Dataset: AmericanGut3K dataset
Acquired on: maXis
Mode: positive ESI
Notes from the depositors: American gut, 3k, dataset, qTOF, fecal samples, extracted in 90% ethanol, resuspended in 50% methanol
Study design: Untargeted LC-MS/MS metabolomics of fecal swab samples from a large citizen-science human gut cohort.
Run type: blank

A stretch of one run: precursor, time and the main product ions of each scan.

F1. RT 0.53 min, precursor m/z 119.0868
78.980 (57), 96.997 (79), 119.090 (100)

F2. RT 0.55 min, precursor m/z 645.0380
96.921 (73), 173.008 (90), 316.917 (67), 348.840 (80), 537.918 (73), 544.054 (77), 585.938 (77), 587.100 (100), 598.093 (73), 601.948 (53), 601.970 (67), 602.024 (57), 621.030 (67), 626.422 (83)

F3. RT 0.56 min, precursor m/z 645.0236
158.993 (53), 276.886 (32), 276.975 (45), 304.989 (37), 443.930 (32), 453.862 (26), 486.852 (29), 497.930 (55), 500.786 (29), 501.288 (40), 518.961 (39), 573.236 (40), 600.436 (27), 645.028 (100)

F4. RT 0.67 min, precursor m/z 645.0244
307.833 (20), 347.075 (24), 356.061 (23), 359.245 (27), 410.886 (21), 417.074 (24), 481.500 (27), 513.847 (21), 523.214 (24), 524.487 (22), 555.795 (19), 600.782 (21), 641.501 (39), 645.026 (100)

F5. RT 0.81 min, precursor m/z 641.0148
228.958 (75), 401.275 (62), 406.839 (78), 415.943 (56), 438.905 (75), 442.783 (84), 466.959 (50), 538.003 (56), 542.087 (78), 617.060 (100)

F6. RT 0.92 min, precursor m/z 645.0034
352.795 (35), 352.866 (59), 392.014 (39), 411.154 (39), 432.773 (37), 454.333 (51), 481.488 (49), 524.370 (65), 527.817 (84), 542.905 (53), 549.007 (100), 550.127 (59), 572.403 (51), 598.919 (51)

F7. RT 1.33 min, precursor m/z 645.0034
186.013 (94), 292.795 (61), 391.788 (97), 404.698 (58), 536.767 (68), 536.812 (87), 540.765 (81), 546.910 (77), 547.754 (52), 576.950 (68), 582.992 (100)

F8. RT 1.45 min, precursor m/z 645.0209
118.055 (65), 129.052 (78), 395.045 (92), 406.959 (57), 524.521 (73), 530.758 (57), 551.363 (73), 575.770 (70), 581.705 (62), 590.727 (100), 598.917 (76), 604.252 (68), 621.340 (51), 643.172 (86)

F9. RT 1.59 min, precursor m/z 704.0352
168.002 (8), 216.916 (8), 248.864 (7), 267.001 (7), 270.996 (8), 372.831 (10), 416.975 (10), 586.027 (8), 598.869 (11), 602.010 (9), 625.709 (7), 643.909 (8), 644.000 (100), 645.012 (35)

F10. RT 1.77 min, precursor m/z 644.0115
138.985 (6), 287.890 (6), 331.014 (7), 356.410 (9), 408.427 (8), 459.509 (7), 523.142 (7), 560.501 (9), 583.484 (6), 599.492 (8), 619.972 (7), 641.004 (14), 642.000 (7), 644.013 (100)

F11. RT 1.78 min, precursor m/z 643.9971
117.063 (84), 351.030 (54), 401.117 (73), 447.070 (59), 469.751 (70), 485.463 (84), 508.518 (100), 561.975 (62), 570.968 (78), 594.993 (57), 612.420 (68), 621.215 (65), 641.012 (70), 641.495 (78)

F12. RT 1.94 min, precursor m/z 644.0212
165.017 (8), 282.837 (6), 332.939 (7), 511.795 (11), 534.881 (7), 546.273 (8), 585.699 (8), 596.885 (8), 602.028 (13), 622.147 (6), 639.999 (8), 641.004 (8), 641.517 (8), 644.016 (100)

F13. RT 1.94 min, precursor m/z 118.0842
85.005 (10), 114.046 (6), 118.085 (100)

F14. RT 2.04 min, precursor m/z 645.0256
190.839 (95), 210.920 (52), 249.000 (86), 357.137 (100), 419.199 (67), 461.870 (69), 526.783 (57), 530.190 (55), 562.025 (50), 582.827 (100), 595.992 (52), 597.395 (71), 601.723 (83), 604.524 (60)

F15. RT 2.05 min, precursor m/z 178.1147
84.961 (40), 88.951 (70), 98.984 (51), 102.968 (47), 119.054 (100), 134.902 (49), 134.955 (43), 137.966 (43), 154.931 (60)

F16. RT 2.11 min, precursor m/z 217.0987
80.945 (79), 106.989 (68), 110.911 (79), 157.011 (61), 158.088 (55), 160.937 (79), 177.003 (66), 190.955 (100), 204.891 (45)

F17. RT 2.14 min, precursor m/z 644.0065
83.024 (14), 126.949 (6), 226.072 (8), 248.976 (8), 346.338 (10), 363.006 (8), 364.134 (7), 409.347 (6), 439.008 (10), 541.981 (7), 548.784 (14), 582.274 (7), 639.620 (13), 644.015 (100)

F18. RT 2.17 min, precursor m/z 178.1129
80.920 (45), 97.988 (32), 116.960 (36), 119.050 (55), 131.000 (49), 138.963 (49), 153.021 (75), 154.940 (100)

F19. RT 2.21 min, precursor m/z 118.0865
91.053 (8), 118.085 (100)

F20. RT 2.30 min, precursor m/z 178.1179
84.957 (9), 91.053 (6), 101.000 (8), 119.049 (23), 149.004 (12), 158.955 (6), 169.919 (6), 172.957 (9), 178.120 (100)

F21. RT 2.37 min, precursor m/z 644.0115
302.915 (11), 331.888 (11), 342.992 (10), 397.797 (8), 409.165 (9), 542.947 (11), 548.089 (14), 550.719 (9), 560.911 (11), 568.805 (9), 569.245 (10), 639.962 (9), 641.015 (12), 644.008 (100)

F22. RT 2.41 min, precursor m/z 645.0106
271.937 (98), 336.838 (62), 358.225 (59), 386.812 (52), 428.876 (57), 458.861 (48), 485.727 (55), 522.874 (57), 529.217 (62), 566.834 (64), 602.028 (50), 622.048 (50), 622.968 (67), 645.015 (100)

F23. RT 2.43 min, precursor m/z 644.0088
282.894 (7), 353.952 (7), 360.847 (10), 453.789 (8), 494.118 (7), 532.779 (6), 580.967 (6), 588.090 (7), 602.018 (13), 602.818 (6), 603.000 (8), 612.394 (7), 640.992 (15), 644.011 (100)

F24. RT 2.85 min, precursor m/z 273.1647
125.985 (7), 168.856 (7), 171.098 (9), 183.028 (9), 197.121 (10), 203.967 (9), 250.113 (7), 257.145 (5), 266.977 (12), 271.142 (6), 273.167 (100)

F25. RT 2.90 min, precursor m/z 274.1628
118.904 (65), 121.058 (44), 161.023 (47), 172.954 (70), 198.960 (98), 220.051 (51), 234.880 (51), 236.942 (49), 240.065 (100), 255.123 (70), 267.958 (58)

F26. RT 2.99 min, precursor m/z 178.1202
115.051 (9), 119.048 (15), 129.070 (8), 131.003 (6), 142.046 (9), 154.942 (13), 178.122 (100)

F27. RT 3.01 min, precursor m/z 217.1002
102.966 (10), 116.933 (7), 154.940 (10), 164.905 (5), 176.934 (9), 177.007 (7), 181.155 (6), 199.939 (10), 217.100 (100)

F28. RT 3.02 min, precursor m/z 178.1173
97.954 (6), 97.992 (9), 101.004 (6), 119.047 (13), 131.045 (14), 135.125 (10), 141.014 (9), 149.000 (9), 149.026 (15), 178.120 (100)

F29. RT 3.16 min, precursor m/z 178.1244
133.084 (70), 136.930 (53), 149.034 (79), 153.979 (47), 154.939 (100), 155.021 (51), 166.976 (96), 167.018 (66), 172.932 (55)

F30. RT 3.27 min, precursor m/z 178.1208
91.057 (17), 128.945 (10), 134.949 (7), 134.981 (9), 145.049 (10), 149.013 (7), 159.076 (7), 178.120 (100)

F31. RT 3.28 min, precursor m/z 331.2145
84.962 (32), 107.088 (36), 123.044 (39), 124.004 (45), 126.051 (39), 149.131 (30), 166.076 (30), 167.002 (29), 182.034 (35), 193.242 (35), 238.907 (46), 261.989 (27), 293.023 (35), 329.189 (100)

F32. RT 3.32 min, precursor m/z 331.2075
121.009 (3), 152.950 (3), 162.974 (2), 234.953 (2), 238.300 (4), 249.882 (2), 265.097 (5), 297.067 (2), 310.989 (2), 313.118 (2), 327.994 (2), 328.754 (2), 329.192 (13), 331.210 (100)

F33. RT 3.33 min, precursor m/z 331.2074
101.000 (2), 156.005 (2), 184.913 (2), 185.875 (3), 199.041 (3), 199.167 (3), 211.098 (3), 265.888 (3), 299.082 (3), 311.996 (3), 315.321 (2), 324.014 (2), 329.193 (20), 331.206 (100)

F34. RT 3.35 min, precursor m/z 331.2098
83.085 (6), 192.924 (6), 195.070 (7), 201.127 (6), 212.176 (6), 213.105 (8), 229.101 (5), 240.829 (5), 248.892 (5), 266.935 (6), 291.123 (6), 302.098 (4), 329.191 (33), 331.208 (100)

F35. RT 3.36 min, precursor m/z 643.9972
125.059 (11), 169.086 (16), 336.027 (11), 396.984 (9), 402.856 (11), 407.466 (10), 425.018 (9), 428.907 (9), 485.066 (12), 516.374 (10), 527.076 (10), 562.940 (9), 640.994 (11), 644.007 (100)

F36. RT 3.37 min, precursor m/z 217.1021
99.045 (6), 133.928 (11), 150.897 (7), 151.942 (11), 217.103 (100)

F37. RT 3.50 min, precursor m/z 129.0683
102.007 (4), 115.946 (5), 127.055 (5), 129.069 (100)

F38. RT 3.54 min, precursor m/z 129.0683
120.021 (5), 126.997 (7), 129.068 (100)

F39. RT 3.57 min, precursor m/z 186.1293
75.025 (9), 114.970 (9), 127.091 (20), 142.077 (5), 143.097 (6), 144.039 (6), 145.083 (5), 145.103 (17), 145.924 (7), 161.945 (6), 163.114 (100), 165.114 (5), 181.125 (8), 186.129 (24)

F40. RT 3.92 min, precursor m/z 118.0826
91.053 (8), 118.085 (100)

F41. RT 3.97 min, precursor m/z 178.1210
79.022 (5), 88.044 (5), 117.070 (5), 131.003 (7), 136.931 (4), 152.980 (6), 154.939 (7), 156.046 (11), 164.052 (10), 173.026 (4), 178.120 (100)

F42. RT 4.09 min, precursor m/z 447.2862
99.987 (3), 147.110 (5), 159.994 (4), 234.043 (5), 251.030 (5), 274.934 (4), 291.933 (3), 295.012 (5), 351.101 (3), 365.135 (7), 399.074 (6), 432.983 (5), 433.017 (6), 447.292 (100)

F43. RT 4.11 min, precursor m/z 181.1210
84.957 (7), 94.073 (9), 97.968 (23), 113.961 (7), 125.058 (12), 145.095 (8), 163.106 (6), 178.122 (6), 181.120 (100)

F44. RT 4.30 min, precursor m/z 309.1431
101.058 (11), 149.099 (8), 155.016 (10), 210.150 (8), 225.050 (12), 229.127 (8), 238.018 (10), 264.868 (8), 268.960 (9), 287.015 (13), 290.875 (8), 303.941 (9), 307.151 (13), 309.146 (100)

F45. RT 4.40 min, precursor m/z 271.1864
131.087 (4), 150.101 (4), 180.089 (6), 213.043 (6), 221.086 (10), 246.939 (9), 246.991 (4), 254.239 (6), 255.082 (3), 271.185 (100)

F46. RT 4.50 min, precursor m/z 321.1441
117.014 (9), 189.130 (7), 195.123 (9), 199.173 (7), 201.082 (12), 205.096 (7), 222.880 (9), 252.926 (7), 253.105 (6), 257.088 (8), 261.118 (8), 279.177 (8), 319.128 (9), 321.142 (100)

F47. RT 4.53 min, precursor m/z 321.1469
144.046 (60), 151.099 (100), 155.131 (38), 158.109 (60), 163.025 (52), 194.902 (34), 211.954 (56), 240.911 (40), 250.078 (52), 259.134 (58), 274.913 (50), 288.771 (60), 308.805 (54), 319.127 (56)

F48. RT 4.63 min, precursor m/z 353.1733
84.960 (5), 194.078 (5), 195.120 (7), 195.820 (12), 227.167 (6), 228.197 (7), 261.972 (8), 290.015 (8), 303.948 (6), 316.083 (7), 326.073 (5), 342.002 (7), 351.151 (7), 353.169 (100)

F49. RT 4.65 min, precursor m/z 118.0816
115.056 (100)

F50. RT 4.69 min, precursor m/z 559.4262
117.088 (100), 175.126 (21), 233.172 (54), 281.020 (17), 289.037 (18), 291.225 (27), 309.222 (19), 431.124 (22), 438.076 (23), 534.016 (20), 541.395 (43), 542.335 (16), 556.555 (21), 559.428 (67)

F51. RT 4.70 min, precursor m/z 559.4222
117.088 (63), 175.136 (100), 233.174 (54), 234.178 (20), 249.033 (20), 278.971 (35), 453.918 (18), 468.930 (20), 514.892 (26), 523.967 (18), 541.388 (66), 542.389 (24), 544.395 (20), 559.429 (60)

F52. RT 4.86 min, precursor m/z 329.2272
169.019 (84), 174.997 (68), 192.923 (73), 202.892 (59), 229.069 (49), 234.141 (100), 248.884 (97), 262.099 (57), 264.892 (78), 287.966 (70), 316.978 (49)

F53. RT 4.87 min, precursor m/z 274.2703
131.000 (8), 205.098 (7), 230.240 (7), 241.119 (5), 245.032 (7), 248.135 (6), 256.260 (24), 274.273 (100)

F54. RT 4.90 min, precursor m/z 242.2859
85.098 (7), 113.090 (7), 115.053 (4), 135.114 (7), 137.093 (6), 137.966 (11), 142.046 (6), 180.980 (5), 198.982 (7), 201.995 (10), 212.934 (7), 225.861 (6), 242.287 (100)

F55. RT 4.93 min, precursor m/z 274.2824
88.075 (53), 229.030 (27), 251.125 (29), 256.262 (100)

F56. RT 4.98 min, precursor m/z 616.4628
176.135 (26), 225.924 (33), 227.922 (33), 247.935 (38), 285.953 (29), 289.944 (45), 311.946 (34), 332.924 (26), 351.964 (38), 393.975 (36), 477.988 (31), 599.425 (54), 600.442 (26), 616.457 (100)

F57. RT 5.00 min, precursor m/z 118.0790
91.052 (94), 115.050 (100)

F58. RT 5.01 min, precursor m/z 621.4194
267.941 (17), 287.948 (11), 289.941 (10), 331.954 (14), 351.960 (17), 393.970 (16), 413.974 (14), 455.985 (11), 475.992 (14), 477.990 (17), 540.007 (31), 541.005 (9), 558.015 (14), 621.419 (100)

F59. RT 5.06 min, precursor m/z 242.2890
107.040 (67), 115.055 (100), 125.096 (46), 129.071 (46), 186.217 (46), 211.123 (77), 228.024 (41)

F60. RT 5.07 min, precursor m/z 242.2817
112.036 (4), 169.158 (7), 201.185 (6), 218.028 (9), 218.112 (8), 222.084 (10), 242.284 (100)

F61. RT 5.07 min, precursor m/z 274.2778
106.084 (100), 116.055 (33), 140.969 (33), 176.900 (62), 181.153 (29), 187.026 (40), 207.078 (28), 213.089 (22), 219.039 (38), 229.102 (31), 242.119 (46), 256.260 (77)

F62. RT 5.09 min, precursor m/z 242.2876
85.099 (61), 95.081 (83), 139.068 (56), 155.026 (59), 194.929 (100), 197.953 (90), 228.908 (56)

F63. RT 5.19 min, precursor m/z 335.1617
97.064 (5), 117.068 (4), 135.109 (7), 145.107 (4), 179.035 (4), 217.122 (4), 227.204 (5), 237.192 (4), 261.964 (5), 279.246 (7), 291.132 (7), 292.143 (5), 317.183 (6), 335.159 (100)

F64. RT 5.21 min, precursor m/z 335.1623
85.096 (76), 135.115 (86), 195.118 (65), 233.980 (62), 247.119 (100), 260.110 (57), 297.235 (62), 299.141 (62), 302.863 (84), 307.853 (43), 313.052 (43), 320.878 (46), 333.108 (65), 333.209 (81)

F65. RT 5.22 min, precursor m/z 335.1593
111.077 (6), 114.917 (6), 156.986 (5), 166.976 (6), 181.098 (5), 188.083 (5), 196.016 (6), 227.176 (6), 227.200 (10), 279.222 (10), 293.144 (6), 305.020 (7), 333.112 (6), 335.163 (100)

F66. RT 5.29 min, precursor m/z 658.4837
108.023 (10), 115.074 (21), 117.089 (73), 118.093 (10), 140.973 (15), 175.131 (100), 233.172 (32), 249.147 (12), 291.213 (34), 309.246 (10), 349.242 (11), 430.007 (10), 443.539 (11), 465.346 (22)

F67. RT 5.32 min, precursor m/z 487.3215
137.099 (6), 158.908 (7), 182.107 (6), 196.167 (6), 205.937 (6), 313.866 (11), 335.141 (7), 361.905 (10), 371.088 (8), 438.021 (9), 439.177 (6), 460.951 (6), 485.344 (6), 487.322 (100)

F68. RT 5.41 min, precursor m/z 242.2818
81.064 (11), 178.077 (7), 242.285 (100)

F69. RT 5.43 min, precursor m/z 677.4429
91.977 (7), 133.087 (9), 176.134 (6), 335.169 (9), 355.027 (11), 357.045 (12), 365.093 (10), 366.171 (8), 405.272 (9), 487.026 (7), 574.970 (7), 633.113 (9), 659.117 (11), 677.446 (100)

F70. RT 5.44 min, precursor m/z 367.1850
117.093 (11), 159.117 (7), 169.006 (8), 181.004 (8), 215.076 (10), 229.899 (7), 241.069 (11), 249.085 (7), 273.209 (12), 347.097 (11), 361.386 (11), 365.155 (10), 365.243 (9), 367.186 (100)

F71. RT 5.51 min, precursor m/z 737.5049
193.998 (9), 199.146 (8), 245.133 (8), 297.041 (6), 315.194 (8), 393.018 (8), 407.205 (9), 508.014 (8), 649.000 (11), 650.396 (8), 687.445 (7), 691.978 (10), 708.915 (7), 737.500 (100)

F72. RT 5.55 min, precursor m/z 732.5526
89.060 (37), 117.089 (100), 167.005 (32), 173.124 (29), 175.130 (85), 227.857 (32), 233.171 (44), 305.138 (20), 329.142 (25), 437.386 (57), 631.016 (23), 658.968 (30), 690.999 (29), 715.514 (28)

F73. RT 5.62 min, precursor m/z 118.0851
76.927 (4), 118.085 (100)

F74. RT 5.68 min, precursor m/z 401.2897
219.099 (47), 227.081 (42), 255.142 (47), 283.189 (51), 298.970 (67), 311.944 (47), 313.939 (51), 333.132 (40), 348.020 (44), 356.881 (47), 356.992 (100), 367.003 (51), 399.324 (37)

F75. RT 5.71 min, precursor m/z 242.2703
173.090 (67), 184.086 (85), 225.138 (100)

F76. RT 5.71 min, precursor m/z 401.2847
125.067 (12), 126.028 (10), 133.966 (10), 223.071 (7), 276.907 (7), 297.196 (10), 333.144 (10), 344.925 (13), 357.237 (8), 359.244 (7), 372.132 (7), 379.005 (7), 399.332 (12), 401.285 (100)

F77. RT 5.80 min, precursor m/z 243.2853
85.100 (61), 131.002 (37), 155.176 (35), 193.076 (32), 243.282 (100)

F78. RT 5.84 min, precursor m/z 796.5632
190.003 (85), 296.815 (67), 312.166 (59), 315.201 (85), 336.995 (85), 349.012 (59), 411.187 (85), 533.303 (69), 621.409 (59), 702.576 (59), 724.092 (77), 731.962 (100), 779.370 (74), 793.578 (59)

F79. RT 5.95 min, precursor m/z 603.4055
157.081 (6), 274.993 (8), 358.929 (9), 453.056 (9), 465.695 (7), 541.101 (9), 557.944 (5), 561.370 (7), 570.375 (7), 581.729 (11), 585.391 (6), 601.401 (8), 601.722 (5), 603.413 (100)

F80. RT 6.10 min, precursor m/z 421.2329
146.982 (12), 147.982 (6), 164.990 (7), 221.058 (5), 222.057 (7), 227.201 (7), 264.172 (7), 286.802 (6), 296.170 (7), 321.148 (23), 350.905 (8), 354.867 (6), 376.173 (5), 421.235 (100)

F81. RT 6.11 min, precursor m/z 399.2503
89.059 (8), 124.998 (15), 153.056 (10), 197.927 (10), 199.071 (48), 219.143 (9), 283.975 (10), 299.158 (100), 303.261 (8), 379.170 (9), 397.220 (11), 397.291 (15), 397.433 (9), 399.253 (65)

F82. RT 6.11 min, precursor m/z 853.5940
133.967 (5), 185.125 (7), 234.173 (7), 322.258 (7), 542.754 (5), 659.942 (5), 699.909 (7), 700.980 (5), 763.393 (9), 833.018 (5), 843.077 (6), 850.629 (6), 851.039 (8), 853.584 (100)

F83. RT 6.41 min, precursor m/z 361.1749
135.114 (6), 164.929 (4), 176.888 (4), 221.149 (5), 258.992 (3), 273.879 (4), 285.197 (4), 316.854 (4), 318.199 (5), 331.176 (4), 332.866 (4), 342.330 (5), 361.176 (100)

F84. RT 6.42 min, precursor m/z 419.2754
80.949 (8), 111.081 (17), 231.065 (7), 232.992 (5), 293.126 (7), 321.146 (9), 361.169 (5), 414.004 (7), 417.222 (7), 417.250 (8), 419.273 (100)

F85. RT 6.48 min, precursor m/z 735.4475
140.042 (12), 205.193 (10), 230.158 (18), 250.117 (10), 376.767 (8), 459.305 (11), 643.703 (11), 689.441 (26), 689.924 (12), 691.441 (8), 708.961 (8), 731.524 (8), 732.477 (10), 735.451 (100)

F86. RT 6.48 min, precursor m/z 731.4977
87.041 (81), 203.124 (38), 239.036 (25), 241.106 (38), 261.166 (38), 379.821 (40), 385.239 (30), 397.991 (43), 400.819 (41), 431.317 (60), 457.280 (35), 475.237 (38), 709.042 (44), 731.505 (100)

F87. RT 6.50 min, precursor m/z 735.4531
140.074 (8), 177.127 (7), 323.249 (7), 393.212 (7), 429.272 (8), 511.317 (9), 639.520 (8), 689.444 (11), 689.518 (7), 690.478 (12), 703.919 (8), 731.522 (9), 732.507 (10), 735.453 (100)

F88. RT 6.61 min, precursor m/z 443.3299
106.963 (8), 121.102 (14), 135.028 (7), 190.919 (6), 261.248 (7), 399.956 (8), 441.323 (6), 443.333 (100)

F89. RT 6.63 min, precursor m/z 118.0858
94.006 (5), 118.085 (100)

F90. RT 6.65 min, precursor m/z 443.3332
137.044 (5), 139.072 (7), 165.162 (5), 263.012 (5), 309.205 (8), 314.984 (6), 337.023 (6), 340.823 (8), 345.230 (5), 357.814 (5), 406.380 (7), 441.225 (5), 443.333 (100)

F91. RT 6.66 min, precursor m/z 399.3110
82.945 (6), 96.923 (4), 168.088 (4), 217.116 (5), 247.933 (4), 263.245 (5), 271.149 (7), 296.296 (7), 345.182 (5), 364.734 (7), 376.999 (6), 379.299 (13), 397.176 (5), 399.310 (100)
